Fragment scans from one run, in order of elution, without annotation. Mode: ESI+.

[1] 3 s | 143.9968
84.960=100%
122.019=48%
120.023=33%
102.970=26%
97.008=13%
120.981=12%

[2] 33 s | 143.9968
84.960=100%
122.019=49%
120.024=41%
102.970=24%
97.008=14%
120.981=11%
78.997=3%

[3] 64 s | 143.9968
84.960=100%
122.019=42%
120.024=38%
102.970=24%
97.008=15%
120.981=12%

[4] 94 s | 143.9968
84.960=100%
122.019=48%
120.024=44%
102.970=26%
97.007=18%
120.981=12%

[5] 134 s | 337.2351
337.234=100%
153.841=3%
273.076=3%
85.944=3%
81.894=2%
67.054=2%
93.070=2%

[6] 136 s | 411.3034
411.304=100%
69.045=37%
393.293=19%
95.016=5%
84.091=3%

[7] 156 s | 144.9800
121.966=100%
62.929=20%
103.955=10%
144.982=4%

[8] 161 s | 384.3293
384.330=100%
92.052=14%
57.071=2%
320.363=2%
139.986=2%

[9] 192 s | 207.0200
115.964=100%
133.975=40%
184.002=13%
116.972=8%
165.991=4%
156.991=4%

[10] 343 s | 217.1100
176.082=100%
175.098=99%
153.937=98%
136.051=75%
149.082=64%
134.071=58%

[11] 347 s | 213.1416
213.142=100%
149.940=94%
131.930=40%
145.043=40%
129.048=29%
195.131=23%
197.110=11%
90.904=11%
167.951=9%
179.100=7%
131.027=7%
172.087=4%
172.957=3%
148.943=2%
196.135=2%

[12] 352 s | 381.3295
381.329=100%
145.043=26%
129.048=20%
363.319=5%
365.299=3%
131.027=3%
347.287=3%
91.120=1%
104.055=1%
55.079=1%

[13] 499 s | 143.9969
84.960=100%
122.019=39%
120.024=31%
102.970=22%
97.008=13%
120.981=11%
121.966=2%

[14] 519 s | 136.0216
136.022=100%
76.933=3%

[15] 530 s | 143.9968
84.960=100%
122.019=45%
120.024=33%
102.970=26%
97.008=13%
120.981=10%
121.966=4%

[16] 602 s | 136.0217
136.022=100%
107.086=4%
91.054=3%
109.076=3%
107.049=3%
93.070=3%
56.974=2%

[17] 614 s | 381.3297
381.331=100%
145.043=32%
129.048=29%
353.281=8%
280.794=8%
332.888=8%
211.869=8%
73.045=7%
70.946=7%

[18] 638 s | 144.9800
121.966=100%
62.929=20%
103.955=10%
144.982=4%

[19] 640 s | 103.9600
62.929=100%
58.065=16%
91.116=8%

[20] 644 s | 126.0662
126.066=100%
84.044=14%

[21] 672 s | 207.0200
115.964=100%
133.975=36%
184.001=13%
165.991=4%
116.972=4%
162.072=2%
156.990=2%

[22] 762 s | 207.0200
115.964=100%
133.975=39%
184.001=13%
165.991=9%
116.972=6%
156.991=5%

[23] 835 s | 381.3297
381.330=100%
145.043=25%
129.048=21%
363.319=4%
73.879=2%
53.993=2%
67.936=2%

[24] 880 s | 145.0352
122.019=100%
121.966=35%
84.960=15%
97.008=11%
62.929=6%
103.956=4%
102.971=3%

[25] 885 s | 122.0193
122.019=100%
97.008=28%
88.023=10%
79.018=5%
84.960=5%
56.965=3%

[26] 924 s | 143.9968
84.960=100%
122.019=34%
120.024=24%
102.970=24%
120.981=13%
97.008=10%
121.966=3%
56.965=3%
71.952=3%

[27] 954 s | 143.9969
84.960=100%
122.019=38%
102.970=30%
120.024=29%
97.008=12%
120.981=11%
121.966=3%
56.965=2%

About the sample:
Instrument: Q Exactive
Study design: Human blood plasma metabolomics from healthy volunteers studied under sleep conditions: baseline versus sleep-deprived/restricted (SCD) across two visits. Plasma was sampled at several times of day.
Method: C18 positive mode Q Exactive
Run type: blank
Data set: ONR Primary - Human-Plasma
Tags: GNPS, metabolomics, sleep, humans
